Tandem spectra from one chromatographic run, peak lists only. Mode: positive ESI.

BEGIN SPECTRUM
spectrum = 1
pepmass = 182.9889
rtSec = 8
55.943,7
56.951,7
72.943,12
74.957,6
90.954,7
95.979,8
97.974,100
113.969,95
115.983,18
116.976,11
118.947,49
126.970,4
128.944,12
131.979,65
136.957,27
141.963,18
154.971,5
159.973,12
END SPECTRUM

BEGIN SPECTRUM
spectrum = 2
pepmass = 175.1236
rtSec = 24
70.072,100
71.057,4
71.076,5
72.089,4
97.083,3
98.064,4
112.090,2
116.075,12
130.103,28
158.100,4
175.124,8
END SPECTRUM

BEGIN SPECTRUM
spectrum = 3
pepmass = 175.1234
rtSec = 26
70.072,100
98.067,3
116.075,12
130.103,27
158.097,3
175.123,6
END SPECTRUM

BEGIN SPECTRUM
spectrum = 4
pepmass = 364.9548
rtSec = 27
86.103,11
110.077,100
111.080,5
138.070,7
156.081,10
166.066,56
167.069,5
176.071,15
178.138,24
190.137,7
191.081,5
223.159,21
234.127,31
235.124,27
251.153,31
252.155,5
253.134,11
269.117,6
END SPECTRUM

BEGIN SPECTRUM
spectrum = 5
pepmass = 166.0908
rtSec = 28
77.045,4
79.061,4
91.060,9
93.075,5
95.055,5
103.060,70
104.063,4
105.050,10
107.054,2
119.078,2
120.086,100
121.090,5
END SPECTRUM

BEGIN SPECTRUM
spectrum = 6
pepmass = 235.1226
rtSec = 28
70.072,5
81.050,3
82.058,8
83.066,7
84.087,3
93.051,6
110.077,100
111.079,4
121.045,3
146.065,10
149.075,3
154.078,6
162.107,12
166.066,4
207.128,8
217.113,8
218.097,3
235.123,53
END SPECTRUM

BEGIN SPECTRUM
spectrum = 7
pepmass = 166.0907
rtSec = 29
77.045,4
79.060,4
91.060,6
93.076,5
95.055,5
103.060,72
104.063,4
105.050,12
107.054,3
120.086,100
121.089,5
END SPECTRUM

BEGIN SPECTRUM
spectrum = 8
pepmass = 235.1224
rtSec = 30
70.072,6
82.059,8
83.067,6
84.087,3
93.050,5
110.077,100
111.080,3
121.044,4
128.054,4
132.049,4
146.065,18
149.075,3
154.078,7
162.107,15
166.067,6
207.130,6
217.112,11
235.123,57
END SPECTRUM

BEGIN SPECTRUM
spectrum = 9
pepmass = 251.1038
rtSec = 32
83.066,6
84.049,5
84.086,4
86.102,6
93.051,5
95.065,4
98.065,7
110.076,57
118.091,4
125.075,21
166.063,5
167.123,36
178.138,12
191.079,5
194.133,4
195.117,100
196.118,4
223.161,7
END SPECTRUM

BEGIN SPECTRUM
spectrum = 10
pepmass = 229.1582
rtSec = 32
70.072,100
72.088,16
84.051,46
84.087,16
86.103,24
110.076,7
116.078,6
118.093,8
125.076,7
127.087,5
129.107,7
141.107,13
169.102,6
181.102,15
183.114,10
183.155,6
211.146,6
229.159,9
END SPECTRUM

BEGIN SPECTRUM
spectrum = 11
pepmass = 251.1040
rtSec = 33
70.071,6
82.059,3
83.068,3
86.101,7
93.049,6
98.067,11
110.076,56
122.102,5
125.075,16
166.067,4
167.123,30
178.139,19
191.080,6
194.135,6
195.117,100
196.120,3
223.159,4
234.124,3
END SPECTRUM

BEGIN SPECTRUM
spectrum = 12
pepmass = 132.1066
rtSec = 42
69.076,9
73.035,3
84.050,10
84.087,15
85.092,2
86.103,100
87.105,10
END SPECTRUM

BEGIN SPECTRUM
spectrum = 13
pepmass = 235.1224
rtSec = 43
70.072,5
81.051,3
82.058,8
83.066,5
93.051,6
110.076,100
111.078,5
121.045,5
137.076,3
138.071,4
146.065,14
149.075,3
154.078,7
162.107,15
166.066,5
207.127,8
217.111,9
235.123,63
END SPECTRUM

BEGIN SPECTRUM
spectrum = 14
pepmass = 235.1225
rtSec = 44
70.072,5
81.051,3
82.059,8
83.066,5
93.050,5
110.076,100
111.078,4
121.045,4
137.076,3
138.070,3
146.065,13
149.075,3
154.079,6
162.107,14
166.066,4
207.128,7
217.113,9
235.122,55
END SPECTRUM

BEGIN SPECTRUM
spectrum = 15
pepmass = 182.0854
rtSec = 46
77.045,5
83.066,3
91.060,100
92.063,5
95.055,44
103.058,4
105.049,10
107.055,16
109.070,4
110.076,16
118.070,7
119.054,59
120.059,3
123.049,60
136.081,76
137.067,3
137.085,5
147.048,7
END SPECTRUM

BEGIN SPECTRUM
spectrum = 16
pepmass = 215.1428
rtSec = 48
70.072,100
71.075,11
84.049,5
84.086,7
86.102,6
110.076,9
125.076,6
129.113,6
158.088,6
215.142,13
END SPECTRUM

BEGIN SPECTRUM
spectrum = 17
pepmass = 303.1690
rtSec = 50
84.088,11
86.102,100
87.062,7
87.106,10
88.043,7
110.076,15
116.039,8
129.108,10
133.066,50
136.079,6
141.107,8
142.091,6
143.122,100
144.126,6
156.107,9
176.069,11
192.028,5
201.127,47
END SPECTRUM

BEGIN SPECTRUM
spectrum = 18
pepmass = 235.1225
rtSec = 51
70.071,6
81.051,3
82.059,10
83.067,5
84.087,14
93.051,5
110.076,100
118.069,7
121.045,4
128.054,14
129.107,9
132.050,6
146.065,94
162.108,13
166.066,6
207.127,4
217.113,8
235.122,52
END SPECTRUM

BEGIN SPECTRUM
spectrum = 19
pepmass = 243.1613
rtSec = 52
69.077,8
70.072,61
83.067,19
84.050,49
84.087,45
85.092,7
86.102,100
101.077,10
129.108,24
130.091,56
131.122,9
147.117,31
152.113,7
180.118,27
181.102,57
208.108,27
209.096,12
226.120,8
END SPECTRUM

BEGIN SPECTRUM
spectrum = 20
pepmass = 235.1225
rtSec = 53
70.073,9
82.058,6
84.051,6
84.087,18
110.076,79
118.071,5
128.054,18
129.107,19
130.066,7
132.049,7
146.065,100
154.077,5
162.107,12
166.064,4
183.153,4
207.127,4
217.113,6
235.123,45
END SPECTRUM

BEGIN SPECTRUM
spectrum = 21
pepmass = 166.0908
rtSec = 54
77.045,4
79.060,4
91.060,7
93.075,6
95.055,5
103.060,67
104.063,4
105.050,10
107.054,2
120.086,100
121.089,5
END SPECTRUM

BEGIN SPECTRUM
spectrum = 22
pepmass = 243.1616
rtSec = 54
69.077,7
70.072,69
83.067,30
84.051,58
84.087,58
86.102,100
101.076,12
129.107,22
130.091,52
131.122,7
147.118,42
152.112,7
166.091,11
180.117,35
181.101,43
208.110,25
209.097,11
226.158,6
END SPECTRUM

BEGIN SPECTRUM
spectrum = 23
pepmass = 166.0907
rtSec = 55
77.045,4
79.060,5
91.060,8
93.076,6
95.055,5
103.060,75
104.063,4
105.050,12
107.054,2
118.070,2
119.078,2
120.086,100
121.089,6
END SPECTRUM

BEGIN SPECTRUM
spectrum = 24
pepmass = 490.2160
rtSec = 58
70.072,13
86.103,16
129.108,13
133.065,9
171.081,27
182.049,64
183.152,9
189.091,14
199.075,12
203.107,67
217.086,41
229.122,10
229.159,100
230.161,9
244.096,11
244.170,9
245.081,15
263.074,12
END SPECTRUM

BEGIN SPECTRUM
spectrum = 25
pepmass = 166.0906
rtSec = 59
77.045,5
79.061,4
91.060,8
93.076,7
95.055,4
103.060,72
104.063,4
105.050,11
107.054,2
120.086,100
121.089,6
END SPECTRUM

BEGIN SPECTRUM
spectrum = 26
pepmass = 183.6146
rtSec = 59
70.072,4
81.051,2
82.058,3
83.067,18
86.102,8
93.050,17
110.077,100
111.080,4
116.076,2
156.081,2
END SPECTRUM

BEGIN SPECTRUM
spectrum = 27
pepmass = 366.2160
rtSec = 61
86.102,9
95.066,3
110.076,100
111.080,6
116.076,4
120.086,11
138.070,8
156.081,13
166.065,63
167.067,4
178.138,22
190.138,6
223.159,20
234.128,30
235.123,26
251.154,30
252.158,3
253.134,11
END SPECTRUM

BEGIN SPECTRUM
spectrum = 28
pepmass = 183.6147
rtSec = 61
70.072,4
81.052,2
82.058,2
83.066,16
86.102,6
91.060,7
93.051,14
95.057,4
110.077,100
111.080,5
119.054,4
123.050,5
136.080,5
156.081,3
END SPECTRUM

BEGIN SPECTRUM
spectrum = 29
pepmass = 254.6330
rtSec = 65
70.071,5
83.065,3
84.051,16
84.087,4
86.102,10
93.051,4
98.067,11
110.077,84
111.079,7
125.076,22
143.122,4
167.122,26
168.125,3
181.112,3
194.133,7
195.117,100
196.120,10
227.118,7
END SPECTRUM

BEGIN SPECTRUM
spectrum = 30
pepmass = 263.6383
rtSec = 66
83.067,4
84.050,28
86.103,13
93.050,4
102.061,4
110.077,100
111.079,6
138.071,2
141.071,2
143.123,7
156.081,3
166.066,4
181.113,4
209.107,5
227.118,17
245.143,2
END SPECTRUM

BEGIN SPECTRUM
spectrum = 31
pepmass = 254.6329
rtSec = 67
70.072,3
83.067,4
84.051,19
86.103,9
93.050,5
98.066,7
110.076,85
111.079,6
125.076,16
143.122,6
154.079,5
156.080,4
166.065,4
167.123,26
194.132,8
195.117,100
196.121,11
227.116,8
END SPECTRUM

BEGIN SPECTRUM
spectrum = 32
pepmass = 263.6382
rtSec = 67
70.072,2
83.066,4
84.050,27
86.102,15
93.050,4
95.066,2
102.061,3
110.076,100
111.079,6
143.123,8
147.117,2
156.081,3
166.066,4
181.113,3
209.107,5
227.117,14
234.126,2
244.170,3
END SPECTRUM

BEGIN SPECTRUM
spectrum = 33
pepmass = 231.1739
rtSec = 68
69.077,10
70.072,93
71.074,3
72.087,3
84.050,11
84.088,7
86.102,100
87.105,4
110.076,5
116.077,10
117.079,2
118.090,2
129.108,3
141.108,3
183.118,3
229.156,5
END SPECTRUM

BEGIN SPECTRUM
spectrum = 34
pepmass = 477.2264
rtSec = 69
70.071,10
102.061,11
118.092,10
140.075,10
150.060,31
151.067,37
157.102,34
168.070,24
183.117,16
203.106,53
214.057,25
229.123,32
229.159,100
230.161,16
231.102,33
237.125,11
249.093,22
378.129,19
END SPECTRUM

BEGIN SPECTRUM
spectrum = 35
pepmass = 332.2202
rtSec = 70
72.087,19
84.051,5
86.102,100
102.060,6
110.076,4
120.071,7
129.107,8
130.055,7
146.064,4
158.066,4
159.096,4
183.117,5
185.169,45
187.149,7
201.092,6
201.128,7
213.164,7
219.138,13
END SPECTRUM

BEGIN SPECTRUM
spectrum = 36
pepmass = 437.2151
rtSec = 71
70.073,11
86.103,13
102.061,9
110.077,70
116.076,6
129.107,6
130.056,8
136.081,9
148.063,5
156.081,100
157.082,5
169.138,6
185.098,5
188.074,12
189.078,7
203.106,9
230.118,13
437.216,27
END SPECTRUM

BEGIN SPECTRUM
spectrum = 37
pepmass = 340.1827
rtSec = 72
70.073,19
84.050,7
86.102,10
110.076,100
111.080,8
130.054,22
147.080,16
155.097,45
227.106,14
244.132,15
244.168,8
249.102,26
266.127,41
287.129,7
288.113,21
305.139,26
323.149,40
324.152,7
END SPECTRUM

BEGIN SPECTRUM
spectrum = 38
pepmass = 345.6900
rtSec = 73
70.072,24
72.088,44
84.050,34
84.087,40
86.102,87
102.061,41
116.076,22
129.107,62
130.091,51
138.097,23
147.117,51
155.123,16
156.107,25
173.133,65
183.117,100
201.127,93
229.122,21
262.144,52
END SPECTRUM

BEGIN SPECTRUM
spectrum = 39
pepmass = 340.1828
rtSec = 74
70.072,29
84.050,8
110.076,100
130.055,18
147.081,24
155.097,57
186.090,10
221.108,10
227.106,14
244.132,16
244.170,8
249.101,28
260.118,9
266.127,40
287.127,9
288.113,31
305.138,27
323.149,38
END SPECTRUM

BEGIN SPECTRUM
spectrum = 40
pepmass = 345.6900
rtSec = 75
70.072,13
72.087,32
84.050,25
84.088,30
86.103,53
101.076,13
102.061,38
116.075,17
129.107,38
130.091,32
138.096,26
147.117,32
155.122,16
156.107,23
173.133,45
183.117,73
201.127,100
262.143,41
END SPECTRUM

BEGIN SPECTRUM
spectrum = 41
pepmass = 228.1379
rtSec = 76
70.072,10
72.087,5
84.051,14
84.087,5
85.045,25
86.102,7
96.087,9
113.040,6
113.112,60
114.116,4
116.076,3
124.080,4
141.107,100
142.112,4
169.103,10
181.102,2
183.117,3
211.112,11
END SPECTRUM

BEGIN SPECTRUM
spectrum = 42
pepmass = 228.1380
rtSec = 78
70.072,8
72.088,4
84.050,11
84.086,6
85.046,16
86.102,10
96.087,7
110.079,3
113.041,12
113.112,68
116.074,3
125.076,4
141.107,100
142.111,5
169.102,10
181.101,4
183.118,3
211.113,13
END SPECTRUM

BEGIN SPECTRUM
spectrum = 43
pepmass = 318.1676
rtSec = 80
84.050,35
84.088,18
86.103,41
102.061,20
110.076,32
129.105,13
130.054,13
130.071,15
130.089,13
132.085,33
132.107,21
141.071,26
143.123,36
144.085,27
159.095,100
169.066,13
170.064,21
173.134,35
END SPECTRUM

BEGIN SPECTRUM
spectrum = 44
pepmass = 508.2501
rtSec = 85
86.103,12
102.062,8
110.076,100
111.079,9
120.085,7
136.081,12
215.144,11
221.107,16
227.117,47
234.129,7
235.113,8
244.132,18
245.138,10
249.101,15
391.212,31
419.210,18
420.205,10
508.252,54
END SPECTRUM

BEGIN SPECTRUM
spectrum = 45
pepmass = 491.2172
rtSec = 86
70.072,17
86.102,11
129.108,11
147.117,10
171.080,34
182.049,60
183.153,12
199.074,9
203.107,24
215.143,13
217.084,9
229.158,100
230.163,18
244.133,11
245.084,9
263.074,9
264.134,11
341.182,10
END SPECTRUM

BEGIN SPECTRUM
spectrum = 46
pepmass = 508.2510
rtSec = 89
70.071,15
86.103,15
110.076,100
111.077,8
120.068,9
209.105,16
215.145,11
221.106,17
227.116,44
244.135,23
245.133,10
249.100,31
250.102,9
251.152,8
391.212,37
392.210,11
419.204,23
508.253,67
END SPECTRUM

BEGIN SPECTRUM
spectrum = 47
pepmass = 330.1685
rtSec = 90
72.088,35
84.050,29
86.103,32
102.060,25
110.077,9
120.071,27
129.105,6
130.070,8
138.095,16
141.104,10
155.086,9
155.124,7
173.097,6
183.117,100
184.117,8
185.168,7
197.131,7
201.092,8
END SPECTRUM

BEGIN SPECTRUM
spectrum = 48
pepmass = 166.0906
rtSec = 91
77.045,8
79.060,6
84.963,5
91.061,4
93.076,4
95.053,5
102.052,3
103.060,100
104.061,6
105.049,17
107.052,4
119.077,7
120.085,86
121.089,4
END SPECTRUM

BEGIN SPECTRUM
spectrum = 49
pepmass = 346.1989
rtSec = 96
72.087,32
84.050,21
86.102,7
102.060,32
118.091,10
129.107,6
130.091,6
138.096,22
147.116,4
155.123,6
156.106,25
173.132,10
183.117,84
184.119,7
201.127,100
202.130,6
217.158,6
262.143,7
END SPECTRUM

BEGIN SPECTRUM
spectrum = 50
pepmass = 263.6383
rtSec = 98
70.072,9
84.050,19
84.088,4
86.103,21
96.049,8
110.077,100
111.080,6
129.107,4
130.055,6
142.055,10
143.124,4
147.119,5
156.080,5
166.067,6
209.107,6
223.159,5
227.118,13
244.168,4
END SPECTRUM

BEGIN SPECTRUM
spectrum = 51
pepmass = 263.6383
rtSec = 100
70.071,5
83.066,4
84.050,22
86.103,17
93.050,4
96.051,9
110.076,100
111.079,6
130.055,6
130.090,5
142.054,6
143.123,6
147.117,7
156.080,4
166.067,6
209.107,6
227.118,21
244.168,8
END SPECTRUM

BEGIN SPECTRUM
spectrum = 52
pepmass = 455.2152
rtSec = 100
70.072,12
84.051,7
102.060,9
130.054,3
167.086,8
169.137,6
180.080,4
181.100,4
183.117,3
195.078,7
201.127,6
209.094,3
213.090,8
215.143,100
216.146,13
230.116,11
241.084,3
292.130,3
END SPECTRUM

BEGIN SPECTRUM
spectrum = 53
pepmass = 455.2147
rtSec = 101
70.072,18
84.052,5
102.059,7
110.076,4
130.056,3
148.066,3
167.087,7
169.138,6
180.080,9
183.119,3
195.082,5
201.126,3
213.091,9
215.143,100
216.148,12
230.117,8
241.085,6
292.131,4
END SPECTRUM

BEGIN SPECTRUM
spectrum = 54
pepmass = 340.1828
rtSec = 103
70.073,18
86.102,7
110.077,100
130.054,11
147.081,15
155.097,39
186.090,8
221.107,9
227.107,9
244.133,13
248.114,8
249.102,19
260.118,7
266.128,39
267.131,7
288.112,19
305.138,19
323.149,37
END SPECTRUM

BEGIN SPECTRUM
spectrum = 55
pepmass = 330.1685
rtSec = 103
72.088,25
74.067,8
84.050,27
84.088,4
86.101,9
102.060,16
110.104,3
120.071,30
130.055,3
138.097,19
155.124,13
183.117,100
184.120,5
201.126,5
211.111,7
217.119,3
312.155,4
END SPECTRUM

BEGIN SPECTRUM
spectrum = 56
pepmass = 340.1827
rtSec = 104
70.072,23
84.050,8
86.103,8
110.077,100
130.055,14
147.081,22
155.097,54
221.107,8
227.105,8
244.134,9
248.118,8
249.101,22
260.118,9
266.128,39
287.127,8
288.113,28
305.138,29
323.149,28
END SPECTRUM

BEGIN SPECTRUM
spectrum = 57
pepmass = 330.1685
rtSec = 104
72.088,24
74.066,16
84.051,24
86.102,7
102.059,24
120.070,28
130.056,3
136.073,3
138.095,18
141.108,6
155.124,7
183.117,100
184.121,15
197.130,4
201.129,3
211.114,3
217.125,5
312.162,4
END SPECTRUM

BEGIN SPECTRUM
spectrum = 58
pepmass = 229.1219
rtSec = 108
70.072,9
72.087,16
84.050,100
85.046,28
86.102,12
113.040,8
113.112,28
116.076,7
118.093,5
138.096,7
141.107,31
142.109,7
155.124,5
169.102,7
181.102,5
183.117,9
211.113,8
END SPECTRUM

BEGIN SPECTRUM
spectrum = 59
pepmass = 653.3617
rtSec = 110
129.108,76
130.109,7
169.138,18
188.076,6
189.126,7
197.132,27
240.138,14
244.131,8
245.080,7
286.179,44
287.185,7
351.169,8
368.196,12
465.245,11
536.313,10
564.317,19
622.030,7
653.364,100
END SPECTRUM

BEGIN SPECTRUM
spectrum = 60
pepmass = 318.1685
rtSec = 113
72.088,10
84.051,86
86.102,78
96.050,9
102.060,28
110.076,6
113.076,24
130.056,7
132.107,80
133.113,6
141.071,42
142.058,6
142.091,7
143.123,100
144.124,11
159.079,15
169.064,18
189.128,44
END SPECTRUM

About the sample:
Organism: Staphylococcus aureus
MS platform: maXis
Preparation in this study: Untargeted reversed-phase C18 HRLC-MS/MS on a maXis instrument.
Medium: RPMI
Method: RP-C18 untargeted LC-MS/MS, maXis
Study: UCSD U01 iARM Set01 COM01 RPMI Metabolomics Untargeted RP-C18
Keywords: UCSD U01
Accession: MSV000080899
